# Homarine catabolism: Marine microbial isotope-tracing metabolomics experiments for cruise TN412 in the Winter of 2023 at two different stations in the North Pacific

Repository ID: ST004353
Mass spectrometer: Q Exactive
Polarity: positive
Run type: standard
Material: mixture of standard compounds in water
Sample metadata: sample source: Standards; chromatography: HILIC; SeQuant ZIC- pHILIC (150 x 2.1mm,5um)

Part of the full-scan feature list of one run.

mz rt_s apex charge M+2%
244.024 916 1.7e5 1 22
218.975 916 9.7e4 - -
140.997 916 6.2e4 - -
91.543 916 5.8e4 - -
224.979 916 5.4e4 - -
260.987 916 4.2e4 - -
155.107 916 2.9e4 - -
75.056 917 2.2e5 - -
112.062 917 1.4e5 - -
212.074 917 1.2e5 - -
242.977 917 7.7e4 - -
258.955 917 6.4e4 - -
96.056 917 3.3e4 - -
112.051 917 3.2e4 - -
241.943 917 2.9e4 - -
113.046 917 2.6e4 - -
95.050 918 1.4e5 - -
70.066 918 6.3e4 - -
284.004 918 4.7e4 - -
276.965 918 3.9e4 - -
159.022 918 3.1e4 - -
69.045 918 3.0e4 - -
384.935 918 2.9e4 - -
120.056 918 2.9e4 - -
244.975 918 2.5e4 - -
113.109 919 6.1e4 - -
96.045 919 4.1e4 - -
348.968 920 4.9e4 - -
105.045 920 3.1e4 - -
121.958 920 2.6e4 - -
473.964 920 2.5e4 - -
282.970 921 4.0e4 - -
324.077 921 2.6e4 - -
353.936 922 3.4e4 - -
171.138 924 2.9e4 - -
60.045 925 1.6e5 - -
150.027 925 2.7e4 - -
79.019 925 2.6e4 - -
102.022 926 2.1e5 - -
77.039 926 6.1e4 - -
